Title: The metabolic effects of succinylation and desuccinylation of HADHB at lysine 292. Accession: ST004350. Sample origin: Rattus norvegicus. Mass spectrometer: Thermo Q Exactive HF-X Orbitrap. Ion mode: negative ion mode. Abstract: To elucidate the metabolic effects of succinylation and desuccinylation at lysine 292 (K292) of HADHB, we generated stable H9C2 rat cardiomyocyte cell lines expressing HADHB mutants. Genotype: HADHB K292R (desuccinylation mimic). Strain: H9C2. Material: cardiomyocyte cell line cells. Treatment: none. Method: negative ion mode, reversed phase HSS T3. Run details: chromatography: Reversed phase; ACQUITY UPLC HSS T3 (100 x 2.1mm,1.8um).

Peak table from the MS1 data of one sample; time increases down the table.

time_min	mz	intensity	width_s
5.12	502.1137	1.2e6	4
5.12	350.1077	1.1e6	96
5.12	160.8413	9.1e5	63
5.12	212.9271	8.4e5	76
5.12	285.1704	5.2e5	11
5.12	302.5328	4.6e5	11
5.12	316.9779	4.4e5	53
5.13	265.1086	5.8e5	9
5.14	149.0597	4.6e6	6
5.14	139.0753	8.9e5	5
5.14	790.5599	4.8e5	5
5.15	250.1440	1.0e6	82
5.15	600.3179	7.6e5	14
5.15	209.0663	5.4e5	18
5.15	178.0265	4.4e5	9
5.17	514.2807	9.3e5	6
5.17	151.0756	6.8e5	7
5.17	108.0443	6.8e5	74
5.17	335.1767	6.6e5	4
5.17	110.0235	6.4e5	35
5.17	127.1118	6.1e5	5
5.17	415.0660	5.7e5	4
5.17	243.1599	5.6e5	19
5.17	116.0422	5.5e5	37
5.17	174.9458	4.7e5	50
5.18	324.1777	3.7e6	4
5.18	340.1529	3.4e6	4
5.18	264.1571	2.4e6	4
5.18	300.1351	2.0e6	4
5.18	225.1486	1.9e6	4
5.18	362.1607	1.1e6	4
5.18	362.1333	1.0e6	4
5.18	302.1318	7.7e5	4
5.18	342.1001	7.3e5	4
5.18	243.1565	5.9e5	4
5.18	529.9419	5.8e5	7
5.18	255.1599	5.8e5	10
5.18	254.0300	5.8e5	4
5.18	169.0498	5.3e5	31
5.19	273.1706	8.2e5	5
5.19	119.0491	6.4e5	4
5.19	358.1169	6.0e5	5
5.19	207.1019	5.8e5	10
5.19	138.1336	4.7e5	15
5.20	326.1417	1.5e6	7
5.20	317.1594	8.5e5	4
5.20	112.9982	6.7e5	75
5.20	235.1329	6.0e5	12
5.22	201.1482	4.5e6	4
5.22	247.0972	9.0e5	5
5.22	283.1546	6.2e5	5
5.22	249.0160	4.7e5	4
5.22	207.0501	4.3e5	23
5.23	590.1999	9.1e5	9
5.23	271.1181	8.3e5	6
5.23	133.0130	6.7e5	56
5.23	258.1531	6.0e5	4
5.23	144.0291	5.6e5	39
5.23	221.1180	5.4e5	7
5.23	267.1229	5.3e5	27
5.23	269.1756	4.5e5	22
5.24	401.0857	3.2e6	5
5.24	119.0381	7.3e5	4
5.24	638.1876	5.7e5	4
5.25	450.1722	1.9e6	3
5.25	219.0657	6.9e5	7
5.25	183.1383	5.7e5	6
5.25	349.1051	4.3e5	4
5.27	558.2290	5.0e6	5
5.27	329.2326	3.5e6	9
5.27	255.0550	2.2e6	5
5.27	165.0545	1.4e6	7
5.27	336.1274	8.3e5	7
5.27	98.9548	4.4e5	35
5.28	292.1590	1.6e6	3
5.28	241.1079	1.2e6	4
5.28	134.8641	1.1e6	98
5.28	201.0243	1.0e6	13
5.28	290.1242	4.3e5	4
5.29	267.1602	2.0e6	5
5.29	290.1964	1.9e6	4
5.29	166.0860	7.3e5	5
5.29	257.8189	5.1e5	19
5.29	83.0351	4.8e5	29
5.29	313.1117	4.3e5	7
5.30	231.0635	3.9e6	4
5.30	171.9794	1.7e6	4
5.30	338.1778	1.5e6	10
5.30	244.1006	1.0e6	7
5.30	207.0190	7.8e5	4
5.30	123.0077	6.3e5	64
5.30	242.0794	4.6e5	21
5.30	125.0345	4.4e5	16
5.30	151.0500	4.3e5	14
5.32	197.8076	2.5e6	44
5.32	301.0046	1.3e6	4
5.32	147.0288	8.7e5	72
5.32	207.0657	8.0e5	4
5.32	309.1003	7.7e5	9
5.32	252.0727	5.6e5	7
5.32	508.2678	4.6e5	15
5.32	266.0891	4.2e5	23
5.33	195.8100	2.1e6	42
5.33	344.1883	1.0e6	7
5.33	339.1808	5.8e5	9
5.33	127.1118	5.6e5	10
5.34	187.1335	2.5e6	4
5.34	155.0009	2.3e6	103
5.34	235.1440	1.9e6	7
5.34	423.2646	1.3e6	7
5.34	265.1073	1.1e6	5
5.34	115.0025	8.7e5	74
5.34	459.2417	5.9e5	5
5.34	580.3579	4.8e5	9
5.35	245.0791	1.4e6	4
5.35	246.1494	5.9e5	3
5.35	255.8219	5.3e5	15
5.35	280.1134	5.0e5	6
5.35	301.2012	4.6e5	13
5.35	157.8616	4.2e5	14
5.35	110.9747	4.2e5	30
5.37	207.1383	4.7e6	4
5.37	239.1286	2.0e6	5
5.37	329.0695	1.2e6	7
5.37	95.0240	6.8e5	75
5.37	233.1172	5.1e5	4
5.38	291.1232	4.1e6	4
5.38	251.0942	1.4e6	9
5.38	232.1336	7.6e5	3
5.38	189.1127	5.8e5	4
5.38	159.8930	4.9e5	14
5.38	297.1702	4.8e5	16
5.39	265.1442	5.3e6	8
5.39	304.1551	3.5e6	4
5.39	488.2450	1.9e6	7
5.39	179.0698	1.2e6	5
5.39	217.1808	6.2e5	7
5.39	218.9613	6.0e5	4
5.39	141.0698	5.3e5	4
5.39	215.1069	4.7e5	5
5.39	160.9553	4.5e5	5
5.39	183.0655	4.3e5	8
5.40	338.0478	4.1e6	4
5.40	298.9935	2.7e6	4
5.40	257.1385	9.9e5	6
5.40	580.3654	5.2e5	5
5.41	556.2161	5.6e6	5
5.41	272.0888	2.6e6	5
5.41	378.9926	9.8e5	9
5.41	87.0109	4.1e5	24
5.43	269.1409	1.9e6	5
5.43	255.0545	9.6e5	5
5.43	179.1074	7.4e5	5
5.43	277.1445	6.2e5	10
5.43	340.1567	4.4e5	5
5.44	135.0804	4.6e6	5
5.44	224.0275	1.5e6	5
5.44	431.2279	9.1e5	7
5.44	157.0131	7.4e5	12
5.44	273.1275	5.9e5	45
5.45	209.0844	2.5e6	7
5.45	320.1854	5.7e5	5
5.47	471.3250	2.8e6	3
5.47	443.1694	1.4e6	5
5.47	410.2986	9.5e5	4
5.47	568.2651	8.8e5	42
5.47	520.2671	8.2e5	30
5.47	177.9120	8.1e5	41
5.47	273.1709	4.8e5	6
5.48	447.2803	5.6e6	4
5.48	197.0201	5.1e6	12
5.48	209.1182	3.1e6	5
5.48	493.3102	2.0e6	4
5.48	510.2866	1.2e6	8
5.48	234.1119	8.4e5	4
5.48	469.2619	6.7e5	3
5.48	283.1546	5.1e5	13
5.48	155.0340	4.7e5	18
5.48	357.0618	4.6e5	5
5.48	240.0801	4.6e5	46
5.49	143.0489	1.8e6	4
5.49	146.9650	7.3e5	73
5.49	180.0296	7.1e5	11
5.49	764.5986	5.2e5	5
5.49	111.0439	4.5e5	57
5.49	198.9310	4.4e5	9
5.50	285.1264	3.9e6	7
5.50	173.1170	3.2e6	7
5.50	263.1283	2.9e6	4
5.50	590.2006	2.7e6	3
5.50	299.0257	2.2e6	16
5.50	196.8941	1.2e6	59
5.50	602.3126	8.4e5	13
5.50	478.2940	5.3e5	22
5.50	498.2615	4.2e5	34
5.51	249.1129	5.9e6	4
5.51	165.0910	1.9e6	4
5.51	211.0962	1.2e6	4
5.51	269.2486	9.5e5	98
5.51	167.1069	7.7e5	4
